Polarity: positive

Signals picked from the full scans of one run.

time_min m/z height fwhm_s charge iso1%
4.96 515.141 6.6e2 3 1 33
4.96 577.144 1.2e2 5 - -
4.96 595.151 1.0e2 14 - -
4.96 579.157 8.8e1 4 - -
4.97 567.157 9.7e1 4 - -
4.99 347.069 1.6e2 5 - -
5.00 672.171 8.5e1 4 - -
5.02 510.218 8.8e1 3 - -
5.04 639.174 3.0e3 3 1 34
5.04 569.301 1.7e2 3 2 62
5.07 655.168 1.8e2 4 1 41
5.07 609.163 2.3e2 4 1 38
5.09 347.070 1.6e2 3 - -
5.10 577.139 9.2e2 3 1 24
5.10 509.118 1.4e2 3 - -
5.12 447.172 2.0e2 3 - -
5.12 625.159 8.0e2 3 1 31
5.12 317.024 1.6e2 4 - -
5.13 741.183 6.6e2 4 1 44
5.13 569.175 1.4e2 4 - -
5.13 552.241 9.2e1 5 - -
5.15 787.186 8.5e1 4 1 44
5.16 801.204 3.2e2 3 1 50
5.16 594.250 1.1e2 9 1 40
5.17 594.256 1.2e2 7 1 37
5.18 771.192 8.3e2 4 1 42
5.18 588.305 1.1e2 2 - -
5.18 639.173 1.8e2 4 - -
5.18 799.151 1.5e2 4 1 38
5.24 353.074 9.9e2 4 - -
5.24 354.084 2.3e2 3 - -
5.26 859.169 1.7e3 3 1 39
5.30 493.097 4.7e3 2 - -
5.30 985.238 2.9e3 3 1 47
5.30 494.113 2.5e3 4 - -
5.30 495.128 7.8e2 4 1 20
5.30 331.074 1.5e2 4 - -
5.30 1038.152 1.5e2 4 1 93
5.30 522.230 8.7e1 4 - -
5.31 492.110 1.4e2 3 - -
5.32 829.159 2.0e2 5 - -
5.33 214.173 3.2e2 3 1 17
5.34 463.112 5.8e2 4 1 25
5.34 507.098 1.4e2 3 - -
5.34 845.190 1.6e2 3 - -
5.34 393.181 8.7e1 4 - -
5.35 191.137 1.0e2 4 - -
5.37 195.132 9.0e1 4 - -
5.40 835.238 8.6e1 5 - -
5.46 158.958 1.1e2 36 - -
5.47 659.177 2.2e2 4 1 43
5.47 491.107 8.5e1 4 1 30
5.50 744.194 1.8e2 4 - -
5.51 831.208 7.5e2 3 1 42
5.51 331.073 1.4e2 4 - -
5.52 493.117 1.3e3 3 1 26
5.52 495.133 9.0e1 4 - -
5.53 745.182 2.9e2 4 1 39
5.54 719.198 1.8e3 3 1 40
5.54 689.188 1.3e3 3 1 36
5.54 515.139 5.9e2 3 1 30
5.54 754.235 2.8e2 4 1 45
5.54 759.190 2.6e2 3 1 39
5.56 801.203 1.2e2 3 1 51
5.57 592.184 8.8e1 3 - -
5.57 835.235 8.7e1 4 - -
5.64 659.179 3.7e2 3 - -
5.64 720.204 1.0e2 3 - -
5.67 801.201 8.1e2 4 1 46
5.67 771.226 1.5e2 3 - -
5.70 567.154 2.0e2 3 - -
5.72 689.190 1.5e3 3 1 36
5.74 771.195 1.5e2 4 1 39
5.78 411.026 6.1e2 4 - -
5.78 331.075 1.1e2 4 - -
5.81 579.121 2.7e2 4 1 32
5.83 557.149 7.7e2 4 1 35
5.84 759.194 1.3e2 3 1 40
5.90 139.034 9.1e1 4 - -
5.91 329.972 1.0e2 4 - -
6.05 700.187 8.9e1 5 - -
6.05 699.169 2.2e2 5 - -
6.07 659.183 1.8e2 5 1 43
6.08 659.177 1.9e2 5 1 41
6.13 689.191 3.6e2 6 1 33
6.22 557.150 1.6e2 5 - -
6.27 689.188 1.4e2 6 1 47
6.31 399.188 1.5e2 4 - -
6.34 669.167 9.5e1 5 1 43
6.39 1579.413 1.7e2 4 1 75
6.39 810.257 1.1e2 5 - -
6.40 761.208 2.7e3 5 1 39
6.40 557.148 1.2e3 5 1 32
6.40 796.245 6.9e2 5 1 39
6.40 801.200 5.8e2 5 1 39
6.40 873.156 2.2e2 6 1 46
6.40 778.218 1.1e2 5 1 55
6.40 556.145 8.8e1 6 - -
6.48 419.090 1.0e2 5 - -
6.83 158.957 1.5e2 66 - -
6.99 497.133 1.0e2 2 1 36
7.05 331.068 1.1e3 8 - -
7.06 332.077 2.8e2 8 1 21
7.08 527.139 4.4e2 8 1 31
7.12 367.175 8.8e1 7 - -
7.13 351.202 1.1e3 8 - -
7.13 710.350 1.0e3 8 - -
7.13 679.421 2.4e2 7 - -
7.13 712.192 1.1e2 3 1 62
7.14 275.188 1.0e3 8 - -
7.14 293.201 7.7e2 7 1 25
7.14 711.353 7.6e2 7 1 35
7.14 195.131 3.3e2 9 - -
7.14 352.211 2.7e2 9 1 21
7.14 715.349 1.7e2 7 1 43
7.14 505.339 1.1e2 6 1 29
7.14 681.408 9.1e1 7 - -
7.15 276.197 2.7e2 8 - -
7.15 364.124 2.5e2 10 1 29
7.15 383.145 1.7e2 9 1 27
7.15 149.128 1.2e2 8 - -
7.17 266.054 1.3e2 10 - -
7.26 527.140 3.0e2 9 - -
7.48 165.123 8.5e1 11 - -
7.53 612.285 9.2e1 3 - -
7.54 714.381 1.2e3 7 1 70
7.54 295.217 7.7e2 11 1 24
7.54 717.389 4.4e2 11 1 37
7.54 354.226 3.0e2 11 - -
7.54 683.454 2.3e2 7 - -
7.54 385.157 1.6e2 10 - -
7.54 507.354 1.5e2 6 1 31
7.54 307.081 1.5e2 5 - -
7.54 213.143 1.3e2 7 - -
7.54 685.439 8.8e1 7 - -
7.55 353.217 1.1e3 11 - -
7.55 266.053 1.4e2 8 - -
7.55 712.391 8.8e1 5 - -
7.56 277.208 4.6e2 10 1 25
7.56 195.131 4.5e2 12 1 18
7.56 149.128 1.8e2 12 1 15
7.57 387.158 1.2e2 7 - -
7.57 159.113 8.9e1 11 - -
7.58 366.142 1.6e2 8 - -
7.58 612.279 1.1e2 5 - -
7.64 599.306 3.3e2 6 1 37
7.65 598.301 5.2e2 7 - -
7.65 179.135 5.1e2 11 1 22
7.65 161.126 4.0e2 10 1 20
7.65 482.220 3.1e2 10 1 45
7.65 197.147 1.9e2 11 - -
7.66 598.297 5.0e2 6 - -
7.66 269.074 1.1e2 6 - -
7.73 238.059 1.4e2 13 1 21
7.77 279.082 1.2e2 8 - -
7.78 269.076 1.3e2 10 1 25
7.78 271.079 9.5e1 11 - -
7.88 549.288 1.7e2 5 - -
7.89 549.294 1.6e2 14 - -
7.89 567.300 8.5e1 5 1 31
8.30 158.957 1.7e2 189 - -
8.47 186.953 9.2e1 41 - -
8.99 418.213 2.5e2 24 - -
8.99 121.061 9.6e1 22 - -
8.99 795.312 9.5e1 11 - -
9.00 387.168 9.9e2 22 1 29
9.00 404.198 1.4e2 14 1 36
9.01 409.152 3.2e2 22 1 32
9.01 105.067 1.2e2 22 1 13
9.01 466.212 9.9e1 14 1 39
9.01 267.117 8.9e1 9 - -
9.07 432.228 1.4e2 24 1 31
10.44 700.340 1.6e2 5 - -
10.44 695.388 9.1e1 11 - -
10.44 367.136 8.7e1 10 2 48
10.45 353.260 4.0e2 23 1 27
10.46 730.270 2.4e2 20 1 51
10.48 261.215 8.7e1 7 - -
10.49 699.338 4.7e2 24 - -
10.49 731.276 1.2e2 6 - -
10.53 700.340 1.6e2 19 - -
10.53 477.268 1.1e2 16 1 24
10.57 476.265 3.7e2 25 - -
10.59 518.308 1.3e3 24 1 32
10.64 700.350 1.1e2 4 - -
10.68 520.279 1.6e2 4 - -
10.78 731.266 8.8e1 8 - -
10.79 694.381 1.6e2 5 - -
10.81 520.278 1.5e2 9 - -
10.87 277.208 3.1e2 15 - -
11.00 333.232 1.1e2 9 - -
11.09 158.958 1.1e2 37 - -
11.14 277.209 2.7e2 10 - -
11.23 522.280 9.4e1 3 - -
11.28 487.233 3.2e2 26 - -
11.28 505.252 8.5e1 4 - -
11.29 522.288 1.2e2 7 - -
11.31 333.235 2.4e2 26 1 28
11.31 505.243 9.0e1 9 1 29
11.31 333.233 2.4e2 7 1 28
11.31 527.227 1.6e2 25 - -
11.36 479.284 4.1e2 19 - -
11.38 480.286 9.4e1 15 - -
11.40 488.238 1.0e2 26 - -
11.41 478.278 1.4e3 23 - -
11.42 542.308 1.9e2 18 - -
11.43 520.320 3.3e3 23 1 36
11.48 335.256 1.3e2 5 - -
11.48 532.336 1.0e2 4 - -
11.48 261.218 9.4e1 6 - -
11.50 546.349 1.1e2 13 - -
11.51 579.269 2.0e2 20 - -
11.51 261.214 9.5e1 11 - -
11.52 537.289 6.0e2 22 1 32
11.52 353.260 4.0e2 23 1 28
11.52 354.268 1.1e2 8 - -
11.53 1051.588 1.2e2 14 1 69
11.60 546.339 9.8e1 4 - -
11.64 479.281 3.2e2 6 - -
11.66 523.284 1.2e2 9 - -
11.67 522.291 4.1e2 9 - -
11.67 279.226 1.8e2 22 - -
11.69 542.306 1.4e2 6 1 40
11.70 335.251 1.4e2 32 - -
11.80 489.252 1.2e2 16 - -
11.92 522.270 2.2e2 11 1 31
11.97 401.279 2.4e2 21 - -
11.97 313.231 1.1e2 19 1 22
12.00 579.275 1.5e2 5 - -
12.01 357.254 2.4e2 8 1 22
12.02 445.303 1.4e2 12 - -
12.02 455.289 1.1e2 6 - -
12.03 335.261 1.9e2 11 - -
12.05 440.349 8.7e1 16 - -
12.06 357.251 1.9e2 5 - -
12.08 579.279 1.7e2 25 - -
12.09 497.329 3.3e2 22 - -
12.10 454.283 3.5e2 21 1 30
12.10 498.341 1.0e2 13 - -
12.14 496.325 1.1e3 21 - -
12.14 522.342 1.0e2 6 - -
12.19 445.307 9.7e1 6 - -
12.49 522.342 5.0e2 20 - -
12.52 523.346 1.6e2 19 - -
12.74 429.310 8.9e1 18 - -
12.85 337.269 8.6e1 17 - -
13.05 895.481 1.5e2 15 - -
13.09 531.389 1.2e2 9 1 37
13.34 311.250 2.3e2 33 - -
13.34 337.267 1.1e2 29 - -
13.34 491.258 9.7e1 11 - -
13.38 447.243 9.2e1 8 - -
13.39 491.268 9.4e1 11 - -
13.40 465.250 9.1e1 13 - -
13.40 505.241 1.2e2 22 - -
13.66 491.265 8.6e1 17 1 41
13.69 417.231 9.5e1 32 - -
13.70 505.241 1.3e2 14 - -
13.72 337.264 8.8e1 3 - -
13.78 524.359 1.0e2 11 - -
13.89 139.985 8.8e1 85 - -
14.13 541.176 1.1e2 18 1 34
14.14 335.146 1.4e2 10 - -
14.15 279.224 3.9e2 10 - -
14.17 483.261 9.3e1 33 - -
14.18 270.089 1.5e2 24 - -
14.22 541.169 1.0e2 6 1 41
14.24 733.429 1.6e3 10 1 42
14.24 271.088 9.2e1 28 - -
14.25 531.389 4.4e2 10 1 40
14.25 711.450 2.6e2 10 1 47
14.25 532.391 1.5e2 11 - -
14.27 549.401 2.1e2 10 1 43
14.27 728.472 1.2e2 6 1 50
14.27 263.229 8.6e1 12 - -
14.27 965.514 1.1e2 25 - -
14.28 712.456 1.3e2 9 1 34
14.30 728.480 9.9e1 4 - -
14.37 541.182 1.1e2 9 - -
14.45 448.248 2.1e2 4 - -
14.45 541.173 1.5e2 16 - -
14.46 313.266 1.3e2 17 - -
14.48 313.263 1.3e2 9 - -
14.49 467.256 8.6e1 12 - -
14.51 465.248 8.7e2 46 - -
14.51 507.251 1.3e2 35 - -
14.52 987.491 1.1e2 23 - -
14.53 447.237 8.0e2 47 - -
14.54 539.177 2.5e2 49 1 33
14.55 763.442 1.5e2 9 1 55
14.55 466.253 2.5e2 44 - -
14.55 506.244 1.9e2 39 - -
14.56 965.506 1.1e2 13 1 62
14.57 311.250 2.7e2 47 - -
14.57 448.243 2.4e2 42 - -
14.57 270.089 1.6e2 23 - -
14.58 505.240 6.8e2 47 - -
14.58 540.178 8.7e1 12 - -
14.60 313.267 1.4e2 7 - -
14.61 256.259 1.8e2 10 1 22
14.67 637.290 1.8e2 6 1 34
14.67 659.269 1.1e2 4 - -
14.68 731.414 1.5e2 13 - -
14.70 313.264 1.3e2 18 - -
14.81 313.269 1.1e2 4 - -
14.82 507.254 1.1e2 5 - -
14.87 282.271 3.8e2 8 1 25
15.01 337.161 1.7e2 7 1 28
15.09 507.257 1.2e2 22 1 28
15.14 111.012 7.8e2 60 - -
15.14 139.984 2.0e2 53 - -
15.14 182.958 1.1e2 34 - -
15.17 140.991 1.0e2 42 - -
15.17 112.514 9.1e1 37 - -
15.20 111.517 1.4e2 49 - -
15.25 112.011 4.1e2 54 - -
15.26 100.505 2.3e2 44 - -
15.31 141.975 1.3e2 4 - -
15.32 593.260 3.3e2 6 1 41
15.35 510.491 8.5e1 6 - -
15.38 143.957 1.5e2 54 - -
15.38 184.981 1.4e2 27 - -
15.38 182.960 9.1e1 8 - -
15.40 538.517 1.0e2 15 - -
15.45 564.536 9.2e1 17 - -
15.46 548.501 9.4e1 21 1 39
15.46 564.539 8.7e1 5 - -
15.48 141.977 8.8e1 3 - -
15.48 524.508 9.9e1 12 - -
15.51 550.518 9.6e1 26 - -
15.53 184.981 1.1e2 27 - -
15.53 550.525 1.0e2 3 - -
15.53 562.522 9.4e1 4 - -
15.55 536.505 8.9e1 20 - -
15.57 799.515 1.3e2 12 - -
15.57 538.521 1.0e2 15 - -
15.58 141.979 8.8e1 9 - -
15.61 564.537 1.2e2 6 - -
15.64 552.529 1.0e2 6 - -
15.66 590.547 9.1e1 5 - -
15.67 384.337 8.5e1 6 - -
15.68 540.529 8.4e1 3 - -
15.69 406.320 3.9e2 16 1 27
15.70 338.332 2.2e2 11 - -
15.70 562.517 9.1e1 35 1 49
15.71 524.500 9.0e1 17 - -
15.72 550.519 1.1e2 11 1 50
15.75 588.538 8.9e1 21 - -
15.75 590.548 1.0e2 14 1 50
15.75 594.575 9.6e1 8 - -
15.78 522.489 9.1e1 39 1 39
15.78 608.597 8.8e1 28 1 45
15.79 524.506 8.9e1 5 1 40
15.79 397.201 8.6e1 4 - -
15.80 395.211 1.7e2 6 - -
15.81 397.209 1.0e2 4 - -
15.82 576.533 1.1e2 19 - -
15.83 578.550 1.3e2 28 1 49
15.84 524.499 9.7e1 7 - -
15.84 574.521 9.1e1 16 - -
15.85 937.564 1.7e2 10 1 65
15.85 538.520 1.2e2 14 - -
15.86 564.534 1.2e2 24 1 45
15.87 576.539 9.4e1 6 - -
15.89 578.544 1.2e2 3 - -
15.92 554.547 1.0e2 27 - -
15.92 608.600 9.8e1 4 - -
15.93 550.520 1.1e2 16 - -
15.94 580.565 1.2e2 36 - -
15.94 562.519 9.4e1 24 - -
15.95 618.582 9.7e1 37 1 44
15.96 578.550 1.3e2 16 - -
15.96 622.610 8.9e1 22 - -
15.97 284.286 4.0e2 6 1 23
15.99 566.550 1.3e2 65 - -
16.01 524.504 9.1e1 12 1 48
16.02 576.538 1.0e2 8 - -
16.02 580.564 1.2e2 28 - -
16.03 665.370 1.6e2 2 1 35
16.03 634.608 8.5e1 19 - -
16.04 293.277 1.0e2 4 - -
16.04 622.605 9.2e1 9 - -
16.05 310.290 1.7e3 4 - -
16.05 311.304 6.8e2 6 1 17
16.05 594.581 1.1e2 20 - -
16.07 592.563 1.3e2 41 - -
16.09 566.546 1.0e2 4 - -
16.12 606.587 8.8e1 7 - -
16.13 568.561 1.0e2 50 - -
16.13 620.594 1.0e2 25 - -
16.13 590.551 1.0e2 21 1 52
16.13 554.545 9.0e1 9 - -
16.13 576.532 8.6e1 6 - -
16.14 564.535 1.2e2 35 - -
16.14 594.587 1.1e2 8 - -
16.19 336.315 5.5e2 6 - -
16.19 337.325 1.6e2 3 1 33
16.19 319.291 1.3e2 4 - -
16.21 550.514 9.4e1 6 - -
16.22 578.552 1.1e2 3 - -
